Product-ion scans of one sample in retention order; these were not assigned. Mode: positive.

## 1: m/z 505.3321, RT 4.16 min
111.0759 (29), 139.1094 (31), 141.1345 (35), 148.0852 (35), 163.0706 (31), 171.1157 (30), 173.1308 (28), 177.1262 (35), 182.0609 (32), 183.1079 (39), 191.0667 (39), 238.1739 (31), 245.1684 (31), 251.1321 (30), 279.1570 (41), 300.1787 (29), 312.1205 (36), 315.1445 (30), 389.1917 (30), 467.2591 (36), 471.1921 (56), 486.2497 (36), 502.2831 (40), 502.8119 (29), 503.2245 (53), 503.2577 (102), 503.3093 (149), 505.3349 (999)

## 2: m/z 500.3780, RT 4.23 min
117.0902 (999), 118.0889 (174), 119.0835 (320), 125.1027 (226), 131.0673 (335), 160.1338 (264), 175.1330 (599), 184.1025 (212), 227.1327 (193), 233.1128 (165), 233.1751 (481), 241.1492 (184), 279.1940 (165), 289.1601 (174), 309.2268 (221), 355.0969 (207), 393.1952 (179), 427.2808 (184), 466.2847 (189), 481.3385 (207), 483.2381 (165), 483.3453 (707), 483.3758 (377), 484.3535 (420), 485.3521 (245), 497.2743 (292), 498.2827 (250), 500.3816 (608)

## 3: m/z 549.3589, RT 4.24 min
109.0940 (24), 126.0601 (32), 139.0732 (22), 165.0872 (29), 167.0597 (34), 167.1049 (34), 184.0675 (55), 208.0959 (32), 210.1102 (23), 235.1257 (21), 248.0826 (24), 261.1510 (43), 265.1222 (22), 265.1484 (34), 265.1681 (25), 333.1744 (21), 377.6848 (22), 379.2423 (21), 433.2165 (24), 435.2346 (37), 511.1377 (24), 513.3022 (22), 530.3372 (22), 546.2913 (26), 546.3486 (54), 547.2923 (117), 547.3589 (150), 549.3602 (999)

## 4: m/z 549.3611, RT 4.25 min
162.0597 (16), 171.0976 (18), 195.0942 (18), 207.1294 (17), 262.1551 (21), 289.1455 (24), 291.1557 (18), 307.1610 (17), 335.1798 (25), 336.1787 (20), 349.2003 (21), 378.7047 (24), 381.2634 (17), 433.2163 (36), 444.7139 (16), 451.2133 (17), 493.3194 (16), 511.4063 (16), 529.3345 (37), 533.3100 (16), 542.2735 (20), 546.2797 (17), 546.3497 (32), 546.7304 (16), 547.2814 (111), 547.3267 (80), 547.3545 (139), 549.3593 (999)

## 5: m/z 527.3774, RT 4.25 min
99.0446 (114), 103.0763 (128), 115.0700 (125), 117.0919 (999), 141.0727 (108), 161.1183 (166), 163.1086 (135), 167.0985 (153), 175.1336 (517), 233.1706 (118), 235.1423 (108), 265.1725 (114), 285.1016 (257), 287.2069 (118), 295.2044 (128), 301.1114 (108), 313.0158 (111), 341.2243 (153), 349.2501 (125), 365.1601 (142), 381.2250 (111), 413.2077 (208), 431.2660 (236), 470.2486 (139), 474.3701 (156), 524.2882 (194), 525.2676 (496), 525.3549 (118)

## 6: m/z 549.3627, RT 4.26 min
83.0464 (17), 95.0476 (17), 99.0420 (22), 109.1000 (23), 122.1069 (22), 191.1075 (21), 191.1317 (20), 204.1149 (18), 205.1028 (19), 209.1147 (28), 227.1712 (17), 241.1531 (20), 281.1085 (17), 319.1860 (17), 333.1672 (34), 333.2342 (22), 335.1848 (21), 345.1717 (27), 349.1863 (22), 371.2062 (22), 384.6821 (22), 460.1852 (24), 533.3536 (33), 546.2747 (30), 546.3178 (31), 547.2840 (143), 547.3297 (135), 549.3618 (999)

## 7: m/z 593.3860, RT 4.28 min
123.0374 (26), 125.0949 (75), 133.0864 (24), 143.1093 (26), 187.1090 (40), 247.2633 (26), 267.1562 (45), 301.1415 (28), 309.2043 (36), 323.2249 (38), 349.2017 (25), 351.2032 (32), 385.2656 (26), 392.2107 (26), 460.2505 (26), 477.2496 (27), 557.2975 (32), 561.3477 (25), 572.3699 (37), 573.3203 (26), 576.3708 (26), 577.3410 (27), 590.3072 (48), 590.3881 (38), 591.2707 (85), 591.3108 (99), 591.3556 (172), 593.3853 (999)

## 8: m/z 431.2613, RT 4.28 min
85.0658 (34), 125.0945 (35), 135.1243 (37), 150.0300 (30), 161.1002 (36), 171.1031 (36), 178.0822 (35), 183.0973 (36), 194.0761 (44), 200.1221 (30), 223.1780 (35), 245.1329 (43), 261.1472 (45), 266.0815 (44), 317.1607 (32), 323.1999 (39), 333.1796 (32), 336.1076 (32), 375.6970 (41), 382.2046 (36), 395.2818 (57), 396.2827 (61), 397.2212 (32), 415.2453 (52), 417.2678 (38), 424.1772 (36), 429.2314 (136), 431.2616 (999)

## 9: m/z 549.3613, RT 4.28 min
109.1026 (26), 125.0998 (35), 137.1033 (26), 151.0736 (24), 151.1130 (29), 184.0721 (43), 207.1004 (31), 218.1145 (28), 247.0866 (22), 251.1374 (22), 267.1491 (33), 291.1609 (28), 293.1756 (52), 309.1625 (23), 417.6817 (26), 431.2418 (24), 433.2137 (61), 435.2367 (28), 435.2849 (32), 447.7341 (24), 493.2969 (26), 493.3467 (25), 497.7015 (25), 513.3340 (33), 517.2697 (26), 547.2858 (137), 547.3541 (164), 549.3640 (999)

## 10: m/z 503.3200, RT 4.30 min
93.0629 (38), 97.1010 (39), 117.0905 (55), 123.0467 (38), 145.0995 (53), 147.0789 (57), 157.1024 (38), 177.1289 (38), 188.1083 (38), 191.1111 (38), 199.1478 (42), 201.0479 (48), 215.0806 (44), 223.1250 (51), 227.1289 (96), 234.1186 (41), 249.1678 (41), 251.1284 (82), 276.1184 (44), 282.1424 (39), 291.1964 (41), 331.1514 (37), 381.6736 (41), 445.2610 (49), 467.3252 (41), 501.2799 (128), 501.3315 (87), 503.3192 (999)

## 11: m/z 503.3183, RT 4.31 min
99.0440 (51), 99.0839 (39), 125.0969 (67), 135.0792 (47), 163.0750 (52), 175.1252 (41), 180.0827 (57), 183.1027 (42), 190.0743 (39), 201.1360 (41), 227.0658 (40), 231.1360 (41), 233.1747 (45), 261.1981 (41), 265.1437 (55), 291.1523 (45), 324.1577 (42), 345.2667 (46), 354.0435 (41), 355.1389 (42), 374.2036 (81), 447.2964 (72), 465.2422 (54), 487.3255 (57), 500.2466 (99), 501.2786 (95), 501.3691 (61), 503.3175 (999)

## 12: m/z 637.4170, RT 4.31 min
107.0848 (66), 181.0405 (38), 181.1248 (36), 191.1204 (36), 244.1185 (36), 255.0359 (44), 263.2028 (45), 277.1235 (42), 349.1942 (65), 355.2612 (40), 367.2032 (42), 399.2840 (37), 407.1997 (47), 433.2152 (38), 461.2641 (35), 475.2915 (38), 503.7200 (38), 505.0963 (36), 577.3279 (35), 581.2725 (36), 587.2715 (38), 601.2726 (44), 625.7115 (38), 633.3673 (43), 634.3245 (72), 634.3627 (129), 635.3726 (268), 637.4102 (999)

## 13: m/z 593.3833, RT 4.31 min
99.0515 (46), 141.0902 (65), 163.0798 (48), 221.0788 (52), 253.1471 (48), 255.2462 (46), 303.1748 (68), 305.1352 (45), 333.2173 (44), 335.2244 (46), 362.2108 (53), 365.1895 (101), 377.1927 (183), 381.1640 (45), 415.6760 (48), 423.2079 (46), 435.2348 (62), 437.2531 (45), 463.2686 (76), 475.2253 (78), 477.2625 (46), 479.2531 (45), 577.3822 (56), 590.3023 (50), 590.3369 (99), 591.3121 (382), 591.3483 (258), 593.3844 (999)

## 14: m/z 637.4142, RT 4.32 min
195.1015 (33), 209.1550 (31), 219.1407 (36), 251.1273 (35), 263.1306 (26), 274.1044 (26), 281.1749 (35), 319.1837 (28), 325.1612 (26), 336.1852 (34), 351.1752 (28), 361.2369 (28), 365.1975 (35), 377.1874 (28), 378.1610 (35), 405.2200 (35), 431.2014 (48), 431.2726 (32), 461.2581 (50), 576.3161 (29), 588.9983 (27), 593.3253 (31), 604.7370 (28), 619.3839 (41), 634.3655 (112), 635.2887 (70), 635.3759 (294), 637.4151 (999)

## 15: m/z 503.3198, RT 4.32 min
93.0698 (45), 105.0761 (28), 121.0373 (25), 135.0813 (31), 159.1193 (29), 208.0866 (26), 227.1324 (32), 236.0972 (24), 245.1167 (24), 276.1969 (41), 292.2185 (25), 297.1558 (41), 328.0910 (29), 337.2052 (29), 343.1767 (26), 346.0832 (28), 349.2146 (25), 361.2551 (24), 368.3429 (29), 373.2257 (33), 400.2347 (26), 479.9897 (28), 488.3442 (29), 490.2262 (35), 501.2391 (66), 501.2910 (55), 501.3957 (26), 503.3188 (999)

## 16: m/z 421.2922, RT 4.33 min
76.8869 (83), 95.0865 (99), 123.0783 (77), 155.1121 (83), 173.1287 (74), 192.1020 (102), 193.1180 (96), 203.0640 (124), 203.1128 (138), 221.0847 (127), 240.9804 (85), 275.1430 (72), 275.7508 (74), 279.1482 (88), 295.1310 (88), 319.1900 (102), 328.7118 (99), 337.1483 (91), 361.2034 (72), 377.2203 (102), 401.2720 (105), 403.2944 (146), 405.2260 (116), 405.3040 (94), 419.2070 (256), 419.2415 (842), 419.2794 (787), 421.2922 (999)

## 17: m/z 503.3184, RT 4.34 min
101.0615 (43), 121.0978 (42), 125.0621 (56), 132.0822 (41), 139.1099 (77), 153.0792 (61), 153.0944 (56), 166.0917 (59), 167.0741 (45), 182.0792 (41), 183.1005 (52), 187.0872 (42), 201.0938 (52), 227.1246 (88), 239.1159 (41), 275.1324 (56), 315.2173 (66), 344.2180 (46), 348.2207 (47), 389.1742 (46), 486.2831 (68), 487.3028 (52), 500.1894 (47), 500.2654 (49), 501.2424 (102), 501.2858 (193), 501.3686 (42), 503.3189 (999)

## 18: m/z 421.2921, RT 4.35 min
97.0609 (37), 107.0869 (76), 143.1086 (41), 166.1356 (46), 179.0562 (39), 211.0970 (61), 223.1316 (66), 264.1565 (37), 267.1761 (41), 273.1047 (45), 284.0778 (37), 291.1342 (40), 297.1938 (49), 303.0530 (40), 307.1547 (43), 325.1440 (50), 332.8111 (41), 350.2348 (40), 361.2336 (59), 383.1860 (66), 403.2665 (74), 405.2963 (45), 415.1510 (44), 419.1380 (44), 419.1782 (71), 419.2435 (635), 419.2733 (408), 421.2921 (999)

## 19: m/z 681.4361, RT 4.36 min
83.0563 (51), 95.0495 (45), 125.0945 (58), 147.1165 (45), 152.0704 (44), 166.0934 (48), 171.0977 (58), 184.0716 (101), 189.1616 (42), 217.1113 (44), 223.0809 (47), 258.1898 (56), 271.0876 (42), 272.1108 (44), 308.0997 (44), 329.2215 (42), 359.1483 (44), 366.2014 (44), 377.2299 (51), 408.7362 (47), 425.2738 (50), 477.1546 (56), 678.3750 (94), 679.3098 (64), 679.3466 (74), 679.4078 (132), 679.4529 (86), 681.4385 (999)

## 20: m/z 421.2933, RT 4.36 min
99.0433 (36), 109.0239 (32), 109.0674 (28), 123.0412 (34), 123.0839 (41), 125.0969 (43), 129.0220 (28), 133.0614 (27), 137.0985 (28), 163.0630 (29), 171.1107 (32), 195.0848 (39), 211.0841 (31), 261.1457 (32), 270.1166 (33), 270.1483 (37), 277.0568 (28), 301.1840 (28), 323.2322 (30), 344.1563 (43), 361.2363 (61), 368.2632 (30), 376.2028 (47), 401.2252 (70), 417.1594 (56), 419.2478 (331), 419.2674 (327), 421.2911 (999)

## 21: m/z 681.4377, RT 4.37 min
109.0633 (149), 150.1221 (64), 189.1220 (60), 209.0821 (62), 211.0951 (102), 311.1777 (62), 322.1947 (78), 333.2020 (76), 341.1681 (58), 349.1920 (66), 363.1850 (107), 385.2242 (58), 389.2366 (66), 423.1977 (58), 458.5347 (117), 465.2800 (84), 523.2239 (60), 524.2261 (58), 533.3041 (66), 543.2456 (58), 561.3164 (90), 569.6129 (62), 616.3427 (62), 678.3521 (62), 678.4168 (88), 679.3365 (96), 679.4017 (187), 681.4355 (999)

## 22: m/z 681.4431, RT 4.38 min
85.0688 (119), 93.0676 (107), 122.0778 (107), 143.1071 (89), 151.1236 (122), 181.0576 (95), 181.1314 (92), 184.0745 (101), 229.1655 (86), 246.1012 (125), 275.0669 (101), 309.1727 (89), 321.1729 (98), 335.1619 (86), 358.1843 (92), 382.2215 (89), 401.2283 (92), 432.2140 (98), 563.3598 (107), 584.3095 (116), 662.3710 (86), 667.3168 (89), 675.2855 (95), 678.3657 (190), 679.2353 (95), 679.2983 (205), 679.4083 (360), 681.4341 (999)

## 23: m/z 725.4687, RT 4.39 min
126.0905 (74), 155.1062 (72), 158.9876 (67), 179.1072 (69), 184.0493 (81), 209.1191 (81), 251.1895 (67), 253.1093 (86), 254.0836 (86), 258.0006 (69), 259.0626 (77), 274.1765 (69), 304.0970 (74), 353.2503 (105), 368.2156 (69), 374.2154 (89), 391.1222 (72), 402.1954 (89), 422.1641 (74), 425.2928 (105), 459.1869 (79), 465.2503 (72), 591.4413 (77), 695.2915 (77), 722.4002 (115), 722.4779 (77), 723.4209 (194), 725.4615 (999)

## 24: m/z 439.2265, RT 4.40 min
81.0692 (76), 93.0702 (79), 120.0947 (108), 130.0154 (111), 139.1098 (76), 149.0622 (79), 149.0949 (127), 151.0502 (79), 151.1092 (95), 182.1286 (116), 187.1476 (122), 233.1375 (116), 245.1405 (87), 264.1596 (89), 285.0189 (116), 291.1773 (127), 294.1173 (111), 305.1694 (114), 312.1336 (97), 415.1485 (79), 418.2631 (81), 418.3091 (81), 419.2656 (87), 437.2222 (181), 437.2588 (225), 437.3252 (92), 437.6913 (81), 439.2312 (999)

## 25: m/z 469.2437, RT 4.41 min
99.0437 (83), 153.0942 (55), 173.1179 (115), 179.0677 (62), 181.1278 (75), 183.0981 (121), 199.1660 (57), 203.1053 (60), 206.1263 (57), 226.1306 (67), 241.1431 (64), 243.1380 (64), 249.1463 (73), 274.1328 (57), 281.1457 (73), 305.2021 (60), 389.2338 (75), 417.2630 (66), 431.2711 (83), 433.2587 (67), 437.2894 (73), 453.3068 (75), 466.2557 (128), 466.2831 (135), 467.2054 (108), 467.2674 (417), 467.3083 (83), 469.2428 (999)

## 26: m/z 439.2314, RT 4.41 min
95.0487 (70), 103.0549 (68), 125.0986 (66), 143.0652 (75), 195.0952 (70), 199.0196 (75), 210.1364 (77), 211.0986 (77), 218.0808 (61), 227.0585 (81), 233.0779 (66), 233.1545 (108), 244.1584 (72), 247.1684 (86), 251.1279 (97), 265.1483 (108), 283.1575 (64), 293.1329 (70), 294.1136 (257), 309.1030 (72), 319.1076 (70), 327.2295 (66), 360.2282 (90), 423.1307 (99), 430.2361 (66), 437.2083 (167), 437.2772 (274), 439.2305 (999)

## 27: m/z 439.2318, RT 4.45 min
107.0843 (44), 132.0829 (41), 135.0725 (39), 135.0990 (52), 137.0607 (50), 139.1111 (176), 190.1004 (53), 191.1061 (60), 219.1350 (47), 230.1547 (44), 233.1502 (64), 246.1504 (44), 264.1615 (109), 275.0752 (40), 280.1615 (68), 285.0221 (58), 285.1297 (42), 294.1200 (137), 312.1185 (74), 356.1761 (42), 367.2240 (55), 394.2798 (42), 421.3408 (63), 423.1259 (48), 436.2732 (137), 437.2172 (60), 437.2622 (173), 439.2314 (999)

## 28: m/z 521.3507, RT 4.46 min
81.0689 (67), 95.0794 (75), 99.0427 (83), 159.1154 (88), 166.0941 (73), 208.1862 (79), 209.0787 (88), 209.1305 (75), 221.1211 (121), 223.1014 (67), 225.1489 (98), 275.1298 (77), 319.6805 (69), 343.2294 (69), 363.2145 (123), 390.1263 (81), 407.1115 (69), 419.2116 (71), 423.7370 (71), 490.2513 (75), 501.2711 (94), 507.3682 (81), 518.2782 (92), 518.3411 (94), 519.2048 (79), 519.2962 (619), 519.3278 (832), 521.3471 (999)

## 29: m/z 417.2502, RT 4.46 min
97.0651 (147), 97.0998 (309), 137.0926 (132), 157.0975 (254), 163.1533 (177), 183.1158 (198), 184.0760 (289), 187.2369 (208), 191.1110 (142), 193.0527 (213), 225.1058 (188), 227.1319 (999), 229.1444 (177), 232.1426 (132), 245.1369 (482), 278.1497 (147), 289.1438 (152), 296.1996 (193), 313.1570 (147), 331.2182 (172), 353.2230 (142), 361.2397 (396), 397.2626 (137), 399.2021 (177), 399.2341 (684), 403.2131 (167), 415.1423 (172), 415.2201 (177)

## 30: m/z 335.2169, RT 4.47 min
97.0626 (70), 109.1013 (50), 126.0097 (68), 128.1103 (50), 139.1092 (99), 158.9868 (55), 159.0788 (57), 165.0074 (53), 167.1050 (59), 170.1342 (86), 185.0947 (61), 213.1243 (130), 215.1864 (64), 233.1131 (61), 242.1152 (53), 248.1152 (68), 260.0987 (55), 262.7313 (72), 269.1024 (55), 269.2296 (77), 287.0773 (61), 299.1952 (59), 302.1850 (70), 314.6591 (79), 317.2099 (79), 333.1617 (136), 333.2052 (101), 335.2160 (999)

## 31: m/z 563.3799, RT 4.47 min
147.0178 (69), 168.1108 (77), 175.1470 (95), 183.1406 (67), 221.1155 (79), 233.1097 (85), 247.1384 (71), 253.1797 (67), 277.1219 (79), 296.1360 (77), 356.2042 (81), 366.6964 (69), 369.1336 (73), 382.2621 (95), 400.3299 (93), 445.2464 (137), 450.3013 (77), 467.2907 (105), 468.2819 (73), 479.2218 (85), 503.3014 (83), 529.2679 (73), 544.3210 (73), 547.2957 (109), 560.3340 (99), 561.2429 (69), 561.2725 (97), 561.3404 (999)

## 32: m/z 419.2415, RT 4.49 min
109.0999 (66), 125.0931 (71), 151.1101 (85), 160.0910 (55), 167.0734 (68), 175.1205 (56), 189.1083 (81), 191.0687 (78), 198.1113 (53), 225.1574 (58), 226.1103 (66), 227.1294 (96), 229.1454 (95), 233.1053 (58), 245.1351 (91), 258.1300 (53), 265.1223 (61), 290.1482 (53), 309.1403 (51), 361.2625 (70), 399.2075 (68), 399.2382 (131), 400.2375 (60), 401.2323 (66), 416.7168 (56), 417.2317 (178), 417.2645 (239), 419.2436 (999)

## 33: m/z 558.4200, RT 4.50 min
115.0727 (145), 117.0911 (270), 119.0896 (188), 137.0602 (193), 137.0955 (246), 145.1010 (150), 153.0886 (159), 153.1263 (193), 175.1388 (222), 183.1156 (217), 191.1326 (236), 213.1134 (203), 263.2065 (150), 293.1670 (227), 293.1997 (145), 294.2178 (164), 303.1849 (212), 335.2228 (222), 367.2716 (227), 417.2364 (145), 467.2515 (150), 523.2941 (179), 527.0491 (193), 541.3855 (425), 542.4252 (169), 555.3380 (256), 556.3648 (217), 558.4236 (999)

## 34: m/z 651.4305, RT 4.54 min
79.0511 (47), 125.0936 (47), 151.0707 (43), 165.0984 (53), 172.0512 (71), 189.1039 (78), 191.0677 (55), 191.1432 (55), 203.1020 (50), 227.1246 (50), 233.1870 (45), 277.1436 (52), 289.0295 (47), 328.2060 (55), 330.1564 (53), 365.1952 (49), 367.2020 (65), 407.1623 (47), 417.2658 (49), 425.7009 (46), 489.7686 (46), 496.2417 (50), 648.3383 (83), 648.3679 (94), 649.2764 (102), 649.3665 (173), 649.3827 (153), 651.4235 (999)

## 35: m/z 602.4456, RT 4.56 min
99.0454 (514), 113.0587 (409), 147.0741 (295), 163.1105 (380), 175.1330 (599), 177.1021 (285), 184.0694 (285), 205.0919 (343), 220.1576 (285), 223.1363 (323), 251.1594 (466), 283.1506 (285), 291.2142 (409), 293.1709 (314), 305.1013 (343), 329.1889 (285), 337.1934 (533), 487.2825 (285), 504.2886 (305), 547.3226 (305), 561.3307 (380), 585.4213 (723), 599.2646 (457), 599.3228 (380), 599.3527 (514), 600.2344 (400), 600.3569 (847), 602.4525 (999)

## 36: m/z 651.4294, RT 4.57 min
126.0587 (54), 152.1170 (42), 171.1061 (42), 183.1011 (37), 184.0727 (67), 249.0859 (41), 249.1158 (53), 265.1438 (58), 268.1334 (37), 315.1364 (55), 325.1905 (64), 333.2133 (56), 367.2175 (64), 391.2252 (65), 424.7213 (40), 460.2262 (42), 461.2548 (46), 486.7476 (37), 613.3265 (42), 631.3103 (43), 631.3436 (37), 645.2314 (39), 648.3593 (51), 648.4037 (54), 649.2152 (42), 649.2911 (51), 649.3644 (245), 651.4276 (999)

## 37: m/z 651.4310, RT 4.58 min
105.0683 (32), 182.0904 (35), 186.0591 (31), 193.9980 (36), 217.1261 (31), 221.0996 (32), 291.1641 (33), 309.2020 (40), 351.1261 (47), 351.1755 (43), 388.0944 (35), 393.2247 (43), 417.2396 (33), 423.1328 (36), 433.2091 (34), 451.1928 (44), 518.8768 (33), 543.2643 (36), 587.3215 (34), 613.3530 (44), 615.3253 (45), 632.3540 (66), 646.6467 (35), 649.2123 (35), 649.2676 (36), 649.3616 (149), 649.4156 (42), 651.4274 (999)

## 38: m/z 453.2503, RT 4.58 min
81.0736 (101), 99.0451 (86), 109.0693 (104), 123.0838 (107), 137.0966 (101), 141.0920 (127), 145.1000 (115), 151.0379 (101), 164.1153 (101), 171.0351 (101), 177.0653 (150), 179.0639 (95), 209.1159 (109), 215.1823 (132), 227.1270 (153), 239.1864 (112), 246.0845 (101), 260.1542 (95), 267.1279 (147), 269.1783 (98), 345.0574 (104), 365.1279 (86), 371.3022 (109), 435.3290 (107), 436.2484 (86), 450.2903 (95), 451.2679 (881), 453.2448 (999)

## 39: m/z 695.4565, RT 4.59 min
121.0969 (68), 127.0740 (39), 153.0724 (40), 203.0293 (39), 242.1065 (40), 247.1629 (43), 275.0932 (86), 281.1259 (50), 284.2203 (44), 317.1031 (65), 323.1460 (40), 337.1820 (43), 357.7049 (47), 394.0382 (50), 395.2669 (42), 397.1698 (64), 446.1671 (44), 503.8087 (44), 585.2811 (75), 593.3455 (40), 607.1986 (43), 611.1960 (43), 665.3570 (43), 692.3669 (115), 692.4139 (62), 693.3864 (97), 693.4347 (114), 695.4572 (999)

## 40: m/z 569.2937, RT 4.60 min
149.0576 (64), 158.0747 (68), 207.1380 (73), 227.1286 (155), 245.0765 (61), 251.1237 (112), 275.1188 (93), 343.2227 (71), 369.2653 (61), 373.2230 (71), 381.1872 (61), 381.2358 (71), 383.2061 (86), 395.2039 (93), 395.2665 (62), 399.1809 (61), 409.2179 (87), 431.0660 (61), 452.2172 (70), 489.3246 (62), 537.3603 (62), 566.2794 (127), 566.3160 (121), 566.3763 (334), 567.2429 (93), 567.3063 (289), 567.3501 (112), 569.2965 (999)

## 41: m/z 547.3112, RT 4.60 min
99.0430 (350), 119.0861 (350), 125.0950 (445), 143.0713 (343), 189.1107 (337), 200.1037 (261), 217.1234 (394), 227.1302 (426), 231.1222 (477), 245.1432 (624), 251.1308 (394), 264.1311 (286), 333.1767 (528), 341.1881 (585), 355.2125 (681), 359.2066 (350), 369.1955 (426), 373.2243 (941), 374.2260 (324), 387.2044 (585), 388.1965 (261), 388.2324 (299), 511.2809 (541), 529.3014 (642), 531.2852 (248), 545.2675 (337), 545.3060 (343), 545.3456 (999)

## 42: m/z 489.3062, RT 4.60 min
123.0803 (35), 183.1084 (37), 188.1031 (38), 189.0527 (37), 195.0822 (34), 205.1240 (39), 214.1641 (38), 227.1217 (42), 228.1290 (56), 231.1436 (34), 239.1649 (34), 259.1766 (35), 267.1452 (43), 273.1165 (34), 289.1425 (40), 360.6730 (36), 365.6706 (46), 391.2228 (35), 425.3001 (46), 441.2346 (45), 443.2466 (52), 453.1758 (35), 471.2910 (38), 486.9102 (45), 487.2244 (41), 487.2584 (128), 487.3051 (128), 489.3039 (999)

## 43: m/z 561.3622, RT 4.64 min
95.0502 (48), 95.0880 (47), 145.0494 (43), 151.1097 (53), 189.0977 (34), 193.0794 (33), 241.1087 (47), 263.1237 (43), 268.2212 (32), 293.1518 (33), 319.1840 (35), 319.6821 (33), 321.1578 (39), 377.2269 (55), 413.2126 (32), 415.2339 (35), 426.1788 (33), 447.2666 (56), 505.3372 (43), 517.1033 (38), 517.3112 (41), 523.3678 (42), 541.2996 (48), 545.3384 (31), 558.3059 (55), 559.2726 (42), 559.3217 (317), 561.3574 (999)

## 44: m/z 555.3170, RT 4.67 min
125.0925 (77), 137.0906 (61), 143.1048 (64), 167.0673 (78), 173.1205 (81), 177.1292 (56), 179.1075 (73), 181.0595 (67), 205.1221 (61), 231.1347 (63), 245.1464 (105), 251.1246 (67), 257.1505 (64), 305.2143 (66), 369.2279 (59), 395.2086 (67), 403.1559 (58), 434.7807 (73), 439.2627 (61), 521.3520 (58), 522.3363 (77), 538.2812 (56), 539.3483 (95), 552.2828 (58), 552.3328 (86), 553.2659 (224), 553.3363 (84), 555.3153 (999)

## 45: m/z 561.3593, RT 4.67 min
125.0933 (24), 127.1128 (27), 137.0955 (35), 171.9990 (24), 183.0838 (27), 207.0845 (25), 207.0990 (37), 211.0622 (26), 217.1620 (27), 228.1182 (32), 243.1766 (36), 251.1232 (29), 290.1835 (33), 335.2221 (50), 443.2523 (35), 445.2587 (95), 447.2722 (82), 448.2830 (27), 480.0305 (25), 503.3030 (38), 515.3291 (51), 524.2771 (29), 524.3753 (29), 543.3333 (31), 545.3137 (30), 558.4220 (28), 559.3238 (217), 561.3574 (999)

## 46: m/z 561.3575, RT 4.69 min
173.0960 (33), 178.0957 (33), 209.1266 (36), 227.1312 (40), 228.1252 (44), 277.1710 (42), 278.1775 (46), 313.1519 (36), 345.2072 (34), 363.2177 (37), 364.2074 (34), 405.2243 (64), 430.1785 (38), 445.2603 (91), 447.2644 (34), 462.3288 (34), 483.2121 (35), 488.3523 (37), 501.2865 (65), 505.3204 (38), 505.3442 (43), 527.3444 (55), 543.2765 (54), 543.3228 (41), 544.3093 (42), 558.4262 (36), 559.3164 (174), 561.3603 (999)

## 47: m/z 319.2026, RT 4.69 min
83.0764 (436), 99.0811 (309), 102.0892 (352), 123.1157 (999), 135.1176 (394), 138.1000 (478), 157.0841 (352), 157.1032 (324), 163.1502 (408), 175.1080 (309), 189.0167 (309), 202.1178 (394), 208.1016 (394), 216.1265 (309), 216.1433 (394), 217.0960 (324), 220.1384 (549), 227.1013 (408), 229.0685 (309), 258.0991 (394), 270.1298 (506), 276.1440 (436), 277.1807 (478), 303.2217 (309), 308.0550 (535), 317.1355 (830), 317.1752 (521), 317.2083 (535)

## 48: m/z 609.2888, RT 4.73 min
109.0621 (61), 145.1010 (68), 179.0860 (103), 183.0958 (77), 187.1054 (75), 209.0771 (158), 245.1389 (77), 317.1476 (75), 329.1804 (64), 371.1643 (66), 387.2054 (72), 393.2453 (88), 395.2454 (59), 405.2149 (62), 407.2465 (62), 409.3358 (61), 423.2061 (99), 424.2123 (64), 527.3011 (66), 584.2991 (88), 589.3416 (62), 606.3470 (123), 606.3953 (141), 607.3055 (213), 607.3375 (388), 607.4017 (149), 607.4608 (62), 609.2892 (999)

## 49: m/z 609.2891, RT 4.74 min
103.0705 (40), 153.0882 (40), 209.0788 (58), 245.1129 (41), 307.1574 (45), 309.1658 (49), 309.2032 (45), 319.1937 (54), 325.1854 (44), 349.1762 (37), 353.1936 (39), 379.2038 (38), 385.1821 (41), 392.1818 (50), 399.1752 (43), 399.2305 (52), 421.1913 (47), 423.1968 (55), 435.2324 (49), 557.3430 (42), 571.3521 (39), 589.4227 (39), 591.3610 (39), 606.2416 (38), 606.3201 (96), 606.4094 (139), 607.3384 (330), 609.2920 (999)

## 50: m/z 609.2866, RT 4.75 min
125.0958 (75), 133.0976 (54), 141.0740 (43), 143.1008 (70), 165.0919 (50), 214.1173 (48), 221.1172 (52), 223.1271 (52), 249.1060 (50), 249.1406 (64), 291.1583 (64), 351.1842 (49), 353.2314 (44), 368.2081 (45), 369.1907 (46), 391.2069 (59), 423.2311 (44), 435.1937 (45), 571.3221 (44), 589.3294 (58), 593.3470 (45), 606.3220 (116), 606.3776 (46), 607.2720 (62), 607.3130 (211), 607.3447 (352), 607.4049 (111), 609.2891 (999)

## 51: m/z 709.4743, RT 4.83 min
97.0566 (39), 123.0802 (34), 137.1018 (27), 142.1178 (27), 164.0822 (28), 184.0745 (42), 197.0986 (30), 207.1280 (27), 208.1457 (35), 222.1162 (36), 229.1400 (29), 248.1164 (41), 249.1862 (30), 295.1224 (34), 301.1530 (27), 333.2006 (30), 337.2010 (49), 341.2463 (27), 395.2037 (29), 403.2230 (28), 461.1412 (30), 673.3160 (30), 705.2092 (28), 706.3629 (45), 707.3578 (68), 707.3782 (87), 707.4418 (28), 709.4695 (999)
